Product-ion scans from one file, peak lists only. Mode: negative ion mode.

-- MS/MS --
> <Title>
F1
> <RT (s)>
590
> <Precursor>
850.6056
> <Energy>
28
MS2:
804.600 100
100.039 73
805.604 51
202.072 41
112.039 17
101.024 11
142.050 10
806.607 9
83.013 7
99.008 6

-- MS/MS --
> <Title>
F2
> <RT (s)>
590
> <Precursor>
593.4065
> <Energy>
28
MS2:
591.463 100
575.469 85

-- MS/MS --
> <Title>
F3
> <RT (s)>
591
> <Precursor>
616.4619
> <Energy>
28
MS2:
364.253 100
616.462 69
350.237 23
365.256 19
351.240 4
366.252 3

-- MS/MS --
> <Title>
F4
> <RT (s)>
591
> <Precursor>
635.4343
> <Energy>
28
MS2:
635.435 100
96.959 35
379.195 21
380.199 5
227.201 3
241.217 2

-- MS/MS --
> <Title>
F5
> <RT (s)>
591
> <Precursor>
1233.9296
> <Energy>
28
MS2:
616.462 100
350.237 89
364.253 58
617.465 28
351.240 12
618.473 10
365.256 9

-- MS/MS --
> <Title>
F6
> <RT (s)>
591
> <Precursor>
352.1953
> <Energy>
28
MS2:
308.205 100
309.209 19
352.195 15
57.975 13
56.979 6

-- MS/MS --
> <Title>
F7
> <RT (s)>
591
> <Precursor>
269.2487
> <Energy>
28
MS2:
269.249 100
267.233 18

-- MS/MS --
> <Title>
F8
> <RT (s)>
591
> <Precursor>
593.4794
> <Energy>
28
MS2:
593.480 100
575.468 9

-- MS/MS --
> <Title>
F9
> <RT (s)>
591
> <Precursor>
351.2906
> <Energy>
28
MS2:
351.290 100
308.205 22
305.285 18
306.288 5
309.209 4
197.191 4

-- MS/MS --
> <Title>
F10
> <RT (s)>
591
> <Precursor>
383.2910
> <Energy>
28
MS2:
88.039 100
130.086 49
296.259 10
86.024 9
99.925 7
60.045 6
131.045 6
327.272 4
338.342 4
89.043 3

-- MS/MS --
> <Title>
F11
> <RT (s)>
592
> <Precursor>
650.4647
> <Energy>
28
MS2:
604.458 100
605.454 37
100.039 35
202.071 27
650.458 17
61.987 11

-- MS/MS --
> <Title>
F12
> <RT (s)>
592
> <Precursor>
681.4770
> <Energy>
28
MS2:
681.477 100
96.959 31
381.210 9
679.463 3
382.214 2

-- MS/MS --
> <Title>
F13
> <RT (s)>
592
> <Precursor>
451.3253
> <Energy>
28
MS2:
451.325 100
50.148 5
50.146 2
50.260 1
323.169 1

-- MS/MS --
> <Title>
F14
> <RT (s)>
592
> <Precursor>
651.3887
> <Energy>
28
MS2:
651.387 100
227.201 87
185.154 65
241.217 39
604.458 25
171.139 24
61.988 21
152.995 15
100.039 15
213.186 14

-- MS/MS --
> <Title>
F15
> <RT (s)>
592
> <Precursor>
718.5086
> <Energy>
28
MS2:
718.509 100
462.268 25
463.272 8
79.949 2

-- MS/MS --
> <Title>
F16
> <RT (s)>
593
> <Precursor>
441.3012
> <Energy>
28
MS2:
441.301 100
151.076 20
178.063 7
397.137 6
179.071 6
165.055 5

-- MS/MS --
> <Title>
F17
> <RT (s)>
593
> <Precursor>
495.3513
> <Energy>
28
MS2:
495.351 100
96.959 23
493.329 11
55.041 5
55.038 2

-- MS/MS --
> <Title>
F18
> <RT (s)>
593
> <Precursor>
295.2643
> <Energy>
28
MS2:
295.264 100

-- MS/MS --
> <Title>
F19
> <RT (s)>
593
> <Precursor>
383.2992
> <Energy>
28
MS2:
383.299 100
327.272 37
328.275 9

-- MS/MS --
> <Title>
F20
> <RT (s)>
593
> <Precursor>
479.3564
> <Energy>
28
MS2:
479.363 100
96.959 21
477.341 2
351.201 2

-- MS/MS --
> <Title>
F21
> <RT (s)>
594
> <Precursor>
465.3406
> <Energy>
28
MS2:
96.959 100
51.926 14
51.923 6

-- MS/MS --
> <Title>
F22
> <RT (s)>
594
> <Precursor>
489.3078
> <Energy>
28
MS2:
61.987 100
443.302 22

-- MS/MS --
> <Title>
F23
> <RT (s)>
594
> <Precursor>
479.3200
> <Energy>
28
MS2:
479.320 100
96.959 48
53.259 4
53.256 2

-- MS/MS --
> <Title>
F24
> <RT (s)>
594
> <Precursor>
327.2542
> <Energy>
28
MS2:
327.254 100
325.275 59
279.269 18
255.233 18
89.023 15
281.285 10
281.249 8
59.013 7
75.008 7
280.273 6

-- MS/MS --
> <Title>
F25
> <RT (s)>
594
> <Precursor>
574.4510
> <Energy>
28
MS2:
574.451 100
333.210 2
63.941 1
80.964 1
350.238 1
63.937 1

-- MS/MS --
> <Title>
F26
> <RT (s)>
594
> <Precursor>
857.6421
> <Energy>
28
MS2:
428.317 100
164.071 45
429.320 25
147.044 8
280.264 5
165.075 4

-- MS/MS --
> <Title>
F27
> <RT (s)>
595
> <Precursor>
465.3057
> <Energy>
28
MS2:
465.301 100
96.959 63
149.009 7
463.337 4

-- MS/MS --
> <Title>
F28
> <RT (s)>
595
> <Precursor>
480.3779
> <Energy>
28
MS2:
151.076 100
419.353 62
96.959 42
420.357 19
59.013 16
137.060 15
61.987 14
136.052 11
152.079 10
111.044 7

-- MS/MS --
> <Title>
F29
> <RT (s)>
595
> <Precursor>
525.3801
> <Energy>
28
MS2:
151.076 100
419.353 73
479.375 46

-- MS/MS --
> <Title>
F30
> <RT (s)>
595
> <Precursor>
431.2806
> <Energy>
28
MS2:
177.055 100
431.279 82
178.059 11

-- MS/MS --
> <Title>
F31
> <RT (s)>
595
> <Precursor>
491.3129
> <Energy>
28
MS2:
61.987 100
491.312 3

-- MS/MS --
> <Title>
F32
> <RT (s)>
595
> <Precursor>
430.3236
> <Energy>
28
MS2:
428.317 100
164.071 97
147.044 27
165.074 17
430.324 12
280.264 10
91.054 5
148.048 5
281.268 4
292.265 4

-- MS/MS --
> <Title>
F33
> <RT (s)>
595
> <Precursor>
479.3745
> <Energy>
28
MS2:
151.076 100
419.353 75
96.959 62
420.357 20
479.378 19
59.013 17
61.987 12
136.052 12
137.060 11

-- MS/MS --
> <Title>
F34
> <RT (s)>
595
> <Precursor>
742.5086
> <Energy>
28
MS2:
742.509 100
462.268 36
463.272 10
464.273 2

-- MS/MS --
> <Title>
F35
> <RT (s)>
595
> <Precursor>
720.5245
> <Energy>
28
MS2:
720.525 100
464.284 24
465.288 7
80.061 4
718.510 4
80.056 2
462.267 2

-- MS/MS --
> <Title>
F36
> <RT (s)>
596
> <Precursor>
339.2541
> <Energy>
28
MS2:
75.008 100
281.249 29
339.253 21
337.275 8
282.253 6

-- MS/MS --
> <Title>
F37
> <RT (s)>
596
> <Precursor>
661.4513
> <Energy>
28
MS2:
661.451 100
96.959 65
379.195 23
381.211 18
364.253 10
380.199 5
644.456 3

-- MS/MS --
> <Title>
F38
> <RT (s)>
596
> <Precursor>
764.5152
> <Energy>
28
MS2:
764.515 100
508.274 13
61.987 9

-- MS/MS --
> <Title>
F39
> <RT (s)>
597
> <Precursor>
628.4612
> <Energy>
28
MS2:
362.237 100
628.462 42
363.240 18

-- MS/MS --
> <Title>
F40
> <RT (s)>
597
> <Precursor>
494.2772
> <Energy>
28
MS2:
63.944 100
61.987 31
337.203 29
144.048 28
428.316 14
164.071 9
338.207 7
64.952 7

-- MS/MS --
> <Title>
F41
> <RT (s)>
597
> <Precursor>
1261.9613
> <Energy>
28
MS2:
364.253 100
630.478 66
631.480 19
365.256 14

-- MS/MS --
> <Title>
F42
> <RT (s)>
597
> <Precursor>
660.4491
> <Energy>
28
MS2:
119.034 100
100.039 73
614.444 67
61.987 46
101.023 41
59.013 34
615.448 23
89.023 21
220.082 19
616.457 16

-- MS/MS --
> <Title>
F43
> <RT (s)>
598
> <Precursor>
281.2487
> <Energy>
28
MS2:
281.248 100

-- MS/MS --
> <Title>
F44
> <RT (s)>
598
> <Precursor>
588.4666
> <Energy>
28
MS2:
588.467 100
65.387 4
65.383 2

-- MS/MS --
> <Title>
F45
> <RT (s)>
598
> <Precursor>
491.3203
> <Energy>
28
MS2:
96.959 100
491.320 53
54.817 20
54.814 11

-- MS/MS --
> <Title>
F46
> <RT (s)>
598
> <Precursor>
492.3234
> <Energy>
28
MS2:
96.959 100

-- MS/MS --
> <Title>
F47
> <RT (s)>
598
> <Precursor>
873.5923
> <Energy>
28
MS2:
873.593 100
97.070 4

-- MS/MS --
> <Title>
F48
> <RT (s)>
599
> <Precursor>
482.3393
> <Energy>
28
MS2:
482.339 100
96.959 28
53.483 14
53.480 7
53.595 4

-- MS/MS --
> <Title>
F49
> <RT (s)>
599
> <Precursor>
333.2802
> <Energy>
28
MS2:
333.280 100

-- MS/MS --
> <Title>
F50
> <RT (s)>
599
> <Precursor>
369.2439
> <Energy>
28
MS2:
369.243 100
325.253 76
326.257 18

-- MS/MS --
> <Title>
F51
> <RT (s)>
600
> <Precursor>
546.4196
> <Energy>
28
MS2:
546.420 100
479.320 81
96.959 25
480.323 16

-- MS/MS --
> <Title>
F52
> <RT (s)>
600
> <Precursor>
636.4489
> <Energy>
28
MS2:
590.443 100
636.449 68
202.072 40
112.039 38
591.446 35
100.039 30
61.987 9
128.034 7

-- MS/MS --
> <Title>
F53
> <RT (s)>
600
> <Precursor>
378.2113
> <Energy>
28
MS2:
334.221 100
83.990 28
335.224 22
57.975 17
378.209 17

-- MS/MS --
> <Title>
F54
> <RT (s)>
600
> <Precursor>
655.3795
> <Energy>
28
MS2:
655.378 100
61.987 49
156.066 25
130.086 11
559.391 11
577.401 9

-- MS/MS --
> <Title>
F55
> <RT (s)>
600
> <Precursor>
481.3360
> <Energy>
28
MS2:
481.336 100
96.959 18
479.319 9
98.955 1

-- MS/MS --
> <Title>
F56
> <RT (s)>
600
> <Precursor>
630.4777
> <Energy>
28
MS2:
364.253 100
630.478 48
365.256 18

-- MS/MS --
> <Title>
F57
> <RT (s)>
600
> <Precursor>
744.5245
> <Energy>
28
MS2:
744.525 100
462.268 40
463.271 9
82.728 4
82.722 2

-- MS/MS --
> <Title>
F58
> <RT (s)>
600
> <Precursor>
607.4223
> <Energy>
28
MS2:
114.055 100
605.480 74
299.177 45

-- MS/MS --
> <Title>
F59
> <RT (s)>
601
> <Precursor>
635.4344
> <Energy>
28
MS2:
635.435 100
96.959 31
379.195 18
380.197 4
633.500 2
353.178 1

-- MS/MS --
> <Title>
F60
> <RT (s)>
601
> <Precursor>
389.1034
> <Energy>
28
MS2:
389.103 100
374.079 35
375.083 9
